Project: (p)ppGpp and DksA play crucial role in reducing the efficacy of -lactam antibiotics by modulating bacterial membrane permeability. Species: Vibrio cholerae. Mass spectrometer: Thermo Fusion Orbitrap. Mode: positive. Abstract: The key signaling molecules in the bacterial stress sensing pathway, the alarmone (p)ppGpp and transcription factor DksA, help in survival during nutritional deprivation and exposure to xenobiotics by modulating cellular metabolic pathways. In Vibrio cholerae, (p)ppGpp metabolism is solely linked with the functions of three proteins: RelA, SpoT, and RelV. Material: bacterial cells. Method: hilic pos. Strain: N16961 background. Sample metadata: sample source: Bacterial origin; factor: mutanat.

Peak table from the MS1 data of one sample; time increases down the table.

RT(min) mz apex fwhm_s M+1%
6.53 465.051 2.3e4 7 -
6.53 408.806 2.1e4 12 -
6.53 592.841 2.0e4 12 -
6.53 506.783 1.9e4 9 -
6.53 459.277 9.7e3 9 -
6.53 576.867 8.6e3 7 -
6.53 306.938 8.5e3 28 -
6.53 826.750 7.9e3 7 -
6.53 367.238 7.8e3 35 -
6.53 215.125 7.5e3 37 -
6.53 139.123 7.5e3 9 -
6.53 283.224 7.1e3 34 -
6.53 530.840 7.0e3 21 -
6.53 218.984 6.1e3 25 -
6.56 158.922 6.4e4 28 -
6.56 111.055 5.3e4 41 -
6.56 446.762 3.8e4 12 -
6.56 544.739 3.1e4 12 -
6.56 312.827 2.4e4 18 -
6.56 528.765 2.2e4 12 -
6.56 608.815 2.1e4 11 -
6.56 278.881 1.8e4 12 -
6.56 582.695 1.4e4 16 -
6.56 392.832 1.4e4 11 -
6.56 414.814 1.4e4 12 -
6.56 259.227 1.4e4 53 -
6.56 454.871 1.3e4 25 -
6.56 246.917 1.2e4 25 -
6.56 296.853 1.2e4 16 -
6.56 272.873 1.2e4 12 -
6.56 682.240 1.1e4 9 -
6.56 546.737 1.1e4 11 -
6.56 490.809 1.0e4 11 -
6.56 680.672 1.0e4 7 -
6.56 194.033 1.0e4 20 -
6.56 664.698 1.0e4 9 -
6.56 432.786 9.4e3 14 -
6.56 178.035 9.0e3 53 -
6.56 248.933 8.7e3 11 -
6.56 292.220 7.6e3 51 -
6.56 263.249 7.4e3 18 -
6.56 512.790 7.4e3 7 -
6.56 290.171 7.2e3 7 -
6.56 306.243 6.0e3 39 -
6.56 584.693 5.4e3 9 -
6.56 470.742 5.4e3 7 -
6.56 89.060 5.4e3 44 -
6.56 160.920 5.4e3 20 -
6.58 294.855 7.2e4 12 -
6.58 430.788 3.9e4 12 -
6.58 332.811 2.0e4 34 -
6.58 566.721 1.9e4 12 -
6.58 406.743 1.6e4 12 -
6.58 400.941 1.2e4 32 -
6.58 386.759 1.2e4 9 -
6.58 422.717 1.1e4 35 -
6.58 408.741 1.1e4 28 -
6.58 360.978 1.0e4 53 -
6.58 410.881 9.4e3 34 -
6.58 142.948 9.2e3 30 -
6.58 448.760 8.9e3 14 -
6.58 225.196 8.6e3 51 -
6.58 169.097 7.5e3 41 -
6.58 452.770 7.4e3 7 -
6.58 550.746 6.8e3 9 -
6.58 216.907 6.2e3 11 -
6.58 394.908 5.8e3 27 -
6.58 358.931 5.7e3 12 -
6.58 274.246 5.5e3 35 -
6.61 164.128 2.8e4 9 -
6.61 214.850 2.4e4 41 -
6.61 368.787 2.0e4 12 -
6.61 384.761 1.7e4 25 -
6.61 468.743 1.4e4 12 -
6.61 141.164 1.4e4 53 -
6.61 484.717 1.3e4 14 -
6.61 320.288 8.7e3 46 -
6.61 438.897 8.2e3 27 -
6.61 109.076 7.8e3 39 -
6.61 353.222 7.6e3 27 -
6.61 352.814 6.8e3 23 -
6.61 252.181 6.2e3 34 -
6.61 99.117 6.0e3 30 -
6.61 142.035 6.0e3 28 -
6.61 221.138 5.8e3 28 -
6.64 174.160 9.8e3 35 -
6.64 139.148 9.7e3 53 -
6.64 81.053 8.8e3 53 -
6.64 130.098 7.3e3 41 -
6.64 172.153 6.6e3 39 -
6.64 227.223 6.5e3 32 -
6.64 98.975 6.4e3 28 -
6.64 195.123 5.9e3 23 -
6.64 227.175 5.5e3 9 -
6.64 118.094 5.3e3 27 -
6.64 216.226 5.2e3 25 -
6.67 88.076 4.3e4 28 -
6.67 765.206 1.8e4 7 -
6.67 371.316 1.7e4 128 -
6.67 777.042 1.3e4 7 -
6.67 643.089 1.0e4 9 -
6.67 276.253 8.3e3 51 -
6.67 187.126 6.9e3 30 -
6.70 617.065 7.0e4 9 21
6.70 663.091 5.5e4 7 20
6.70 254.161 4.8e4 14 -
6.70 601.091 3.3e4 7 -
6.70 520.187 2.5e4 7 -
6.70 717.021 2.0e4 9 -
6.70 814.998 2.0e4 7 -
6.70 752.998 1.9e4 9 -
6.70 799.024 1.9e4 7 -
6.70 803.162 1.9e4 7 -
6.70 202.155 1.7e4 11 -
6.70 504.192 1.5e4 7 -
6.70 581.088 1.4e4 7 -
6.70 737.024 1.4e4 7 -
6.70 342.140 1.3e4 7 -
6.70 690.997 1.3e4 9 -
6.70 603.088 1.3e4 7 -
6.70 701.048 1.1e4 7 -
6.70 692.995 1.1e4 7 -
6.70 145.050 1.0e4 7 -
6.70 754.995 9.1e3 7 -
6.70 79.021 9.0e3 51 -
6.70 205.086 8.0e3 48 -
6.70 70.065 7.4e3 11 -
6.70 787.188 7.4e3 7 -
6.70 225.145 6.4e3 21 -
6.70 144.102 6.1e3 20 -
6.70 226.180 5.4e3 25 -
6.73 132.115 2.0e4 7 -
6.73 161.129 1.6e4 11 -
6.73 199.039 5.9e3 28 -
6.76 215.223 3.8e4 35 -
6.76 347.193 2.0e4 5 -
6.76 127.123 1.2e4 37 -
6.76 203.086 8.9e3 30 -
6.76 424.715 7.5e3 30 -
6.76 199.206 7.0e3 41 -
6.76 376.260 5.9e3 37 -
6.79 304.248 1.5e4 64 -
6.79 101.060 1.2e4 51 -
6.79 309.108 1.1e4 7 -
6.79 71.086 1.1e4 53 -
6.79 122.071 1.0e4 9 -
6.79 107.070 9.9e3 53 -
6.79 198.876 9.4e3 18 -
6.79 744.894 8.5e3 7 -
6.79 145.108 8.4e3 9 -
6.79 104.992 7.8e3 35 -
6.79 116.017 6.5e3 34 -
6.79 520.629 5.6e3 14 -
6.79 268.104 5.6e3 25 -
6.79 327.008 5.6e3 39 -
6.79 171.138 5.2e3 27 -
6.82 196.878 6.7e4 32 -
6.82 94.930 5.1e4 23 -
6.82 286.784 2.7e4 30 -
6.82 180.904 1.6e4 30 -
6.82 288.782 1.5e4 19 -
6.82 362.714 1.3e4 19 -
6.82 306.787 1.2e4 20 -
6.82 346.740 1.2e4 25 -
6.82 445.120 1.2e4 50 -
6.82 272.808 1.0e4 28 -
6.82 370.785 9.8e3 27 -
6.82 175.133 9.8e3 55 -
6.82 322.761 9.4e3 14 -
6.82 420.673 8.8e3 14 -
6.82 282.222 8.6e3 37 -
6.82 136.105 7.8e3 43 -
6.82 115.075 7.7e3 43 -
6.82 390.769 7.4e3 25 -
6.82 222.112 7.2e3 21 -
6.82 284.295 6.8e3 30 -
6.82 480.676 6.7e3 16 -
6.82 368.722 6.2e3 16 -
6.82 444.405 6.1e3 18 -
6.82 418.676 5.9e3 16 -
6.82 246.784 5.6e3 14 -
6.82 334.809 5.5e3 27 -
6.82 372.319 5.2e3 28 -
6.85 293.288 3.1e4 133 -
6.85 270.810 2.3e4 28 -
6.85 237.090 2.2e4 9 -
6.85 210.170 2.1e4 220 -
6.85 85.101 1.9e4 105 -
6.85 344.743 1.4e4 18 -
6.85 215.175 1.3e4 9 -
6.85 146.165 1.0e4 34 -
6.85 316.837 9.2e3 28 -
6.85 264.253 9.2e3 50 -
6.85 308.784 9.1e3 18 -
6.85 217.107 8.5e3 43 -
6.85 260.761 8.0e3 14 -
6.85 289.237 7.6e3 44 -
6.85 328.769 7.4e3 12 -
6.85 465.143 7.3e3 34 -
6.85 324.758 7.1e3 23 -
6.85 330.766 6.9e3 16 -
6.85 292.792 6.3e3 21 -
6.85 364.712 6.2e3 18 -
6.85 275.848 6.0e3 11 -
6.85 170.096 5.9e3 21 -
6.85 86.097 5.9e3 37 -
6.85 115.050 5.6e3 32 -
6.85 370.767 5.4e3 28 -
6.88 419.316 5.1e4 103 30
6.88 273.242 2.2e4 294 -
6.88 144.928 1.3e4 21 -
6.88 131.082 1.0e4 50 -
6.88 100.112 8.7e3 51 -
6.91 779.118 4.5e4 7 30
6.91 279.272 4.3e4 59 -
6.91 649.219 3.6e4 7 -
6.91 229.059 3.5e4 7 -
6.91 763.144 2.9e4 7 -
6.91 841.118 2.7e4 7 -
6.91 235.154 2.3e4 354 -
6.91 149.023 2.3e4 101 -
6.91 277.265 1.7e4 135 -
6.91 129.102 1.5e4 11 -
6.91 342.139 1.2e4 7 -
6.91 199.169 1.2e4 53 -
6.91 354.285 9.1e3 53 -
6.91 254.837 8.6e3 27 -
6.91 805.142 7.8e3 7 -
6.91 309.227 6.5e3 37 -
6.91 101.096 6.2e3 32 -
6.91 173.092 5.8e3 18 -
6.91 172.144 5.4e3 7 -
6.94 103.075 5.7e4 105 -
6.94 463.146 3.8e4 43 -
6.94 289.274 2.1e4 122 -
6.94 158.013 2.0e4 39 -
6.94 267.014 1.9e4 7 -
6.94 89.107 1.9e4 14 -
6.94 682.240 1.4e4 7 -
6.94 297.240 1.3e4 39 -
6.94 96.922 1.1e4 19 -
6.94 280.162 8.8e3 57 -
6.94 337.314 7.9e3 41 -
6.94 743.141 7.6e3 7 -
6.94 99.081 6.7e3 37 -
6.94 75.055 5.5e3 18 -
6.94 256.264 5.2e3 32 -
6.97 308.243 3.0e4 352 -
6.97 139.112 2.7e4 229 -
6.97 464.143 2.5e4 53 -
6.97 247.227 1.4e4 53 -
6.97 308.767 1.3e4 19 -
6.97 310.764 1.2e4 18 -
6.97 137.133 9.8e3 48 -
6.97 274.274 8.6e3 51 -
6.97 262.758 8.0e3 18 -
6.97 133.086 7.5e3 34 -
6.97 306.300 6.8e3 39 -
6.97 158.096 6.6e3 30 -
6.97 180.159 6.2e3 39 -
6.97 427.378 5.7e3 34 -
6.97 320.717 5.7e3 12 -
6.97 366.725 5.6e3 12 -
7.00 78.956 1.7e4 20 -
7.00 234.834 1.7e4 21 -
7.00 136.022 1.5e4 57 -
7.00 360.717 1.3e4 18 -
7.00 287.222 1.3e4 58 -
7.00 249.064 1.2e4 9 -
7.00 293.175 9.3e3 50 -
7.00 364.733 8.1e3 16 -
7.00 316.727 7.8e3 12 -
7.00 292.798 7.0e3 11 -
7.00 334.790 7.0e3 12 -
7.00 408.723 6.8e3 16 -
7.00 139.075 6.7e3 30 -
7.00 186.828 6.5e3 23 -
7.00 318.725 6.1e3 14 -
7.00 386.741 5.6e3 27 -
7.00 250.865 5.4e3 9 -
7.03 298.814 3.7e4 5 -
7.03 326.738 2.9e4 5 -
7.03 324.740 2.5e4 7 -
7.03 216.868 2.2e4 5 -
7.03 169.037 1.7e4 14 -
7.03 242.795 1.7e4 7 -
7.03 426.694 1.4e4 5 -
7.03 424.697 1.4e4 5 -
7.03 244.792 1.3e4 16 -
7.03 586.653 1.3e4 7 -
7.06 316.786 7.3e4 12 -
7.06 250.808 6.2e4 14 -
7.06 306.774 6.0e4 9 -
7.06 476.744 6.0e4 9 -
7.06 414.744 5.2e4 11 -
7.06 388.720 4.3e4 11 -
7.06 638.701 4.2e4 7 -
7.06 676.657 4.2e4 5 -
7.06 350.764 3.9e4 12 -
7.06 378.786 3.5e4 9 -
7.06 450.720 3.5e4 7 -
7.06 308.772 3.4e4 11 -
7.06 453.168 3.4e4 16 23
7.06 576.700 3.3e4 9 -
7.06 612.677 3.2e4 11 -
7.06 550.677 3.2e4 11 -
7.06 370.754 2.6e4 11 -
7.06 168.862 2.6e4 12 -
7.06 478.742 2.5e4 9 -
7.06 338.832 2.5e4 9 -
7.06 252.806 2.4e4 12 -
7.06 352.762 2.3e4 11 -
7.06 390.718 2.3e4 11 -
7.06 452.718 1.9e4 11 -
7.06 416.742 1.7e4 9 -
7.06 196.952 1.0e4 23 -
7.06 374.905 8.3e3 12 -
7.09 271.131 6.8e4 14 13
7.09 234.840 4.0e4 11 -
7.09 278.830 2.4e4 9 -
7.09 512.721 1.9e4 9 -
7.09 810.610 1.7e4 7 -
7.09 574.721 1.7e4 9 -
7.09 448.741 1.7e4 9 -
7.09 536.765 1.6e4 9 -
7.09 404.751 1.6e4 9 -
7.09 710.654 1.5e4 9 -
7.09 450.739 1.4e4 7 -
7.09 329.173 1.2e4 12 -
7.09 748.629 1.2e4 7 -
7.09 116.891 1.2e4 14 -
7.12 140.936 7.6e4 9 -
7.12 768.696 7.6e4 7 -
7.12 488.836 7.5e4 7 -
7.12 412.765 7.4e4 9 -
7.12 348.785 7.3e4 9 -
7.12 124.923 7.2e4 11 -
7.12 276.850 7.1e4 11 -
7.12 474.765 6.9e4 9 -
7.12 180.872 6.6e4 11 -
7.12 432.851 6.3e4 7 -
7.12 456.791 6.3e4 7 -
7.12 376.807 6.3e4 7 -
7.12 388.861 6.3e4 7 -
7.12 266.839 6.2e4 9 -
7.12 614.789 6.2e4 7 -
7.12 608.719 5.5e4 7 -
7.12 504.804 5.2e4 7 -
7.12 672.717 5.2e4 7 -
7.12 304.863 5.0e4 7 -
7.12 376.826 4.8e4 7 -
7.12 336.872 4.7e4 7 -
7.12 634.761 4.7e4 7 -
7.12 406.827 4.7e4 7 -
7.12 770.694 4.6e4 7 -
7.12 534.804 4.6e4 7 -
7.12 526.773 4.6e4 7 -
7.12 446.762 4.5e4 7 -
7.12 322.875 4.5e4 7 -
7.12 534.786 4.4e4 7 -
7.12 672.698 4.2e4 9 -
7.12 350.783 4.0e4 9 -
7.12 706.695 4.0e4 7 -
7.12 806.651 3.9e4 7 -
7.12 572.742 3.9e4 7 -
7.12 414.762 3.7e4 9 -
7.12 572.761 3.5e4 7 -
7.12 616.787 3.5e4 7 -
7.12 278.866 3.5e4 7 -
7.12 194.905 3.4e4 7 -
7.12 408.806 3.3e4 7 -
7.12 434.830 3.3e4 11 -
7.12 506.783 3.2e4 7 -
7.12 114.894 3.2e4 12 -
7.12 604.760 3.2e4 7 -
7.12 360.812 3.2e4 9 -
7.12 462.793 3.1e4 7 -
7.12 510.741 2.9e4 9 -
7.12 674.696 2.8e4 7 -
7.12 268.837 2.8e4 9 -
7.12 448.760 2.7e4 7 -
7.12 458.789 2.7e4 9 -
7.12 772.674 2.7e4 7 -
7.12 606.739 2.6e4 7 -
7.12 808.631 2.6e4 7 -
7.12 79.990 2.6e4 11 -
7.12 210.873 2.5e4 9 -
7.12 390.859 2.5e4 7 -
7.12 616.768 2.4e4 7 -
7.12 606.757 2.4e4 7 -
7.12 636.740 2.3e4 7 -
7.12 656.723 2.3e4 7 -
7.12 754.700 2.2e4 7 -
7.12 772.654 2.0e4 7 -
7.12 434.849 2.0e4 7 -
7.12 306.860 2.0e4 9 -
7.12 618.767 1.9e4 7 -
7.12 464.791 1.9e4 7 -
7.12 644.713 1.9e4 7 -
7.12 544.739 1.9e4 7 -
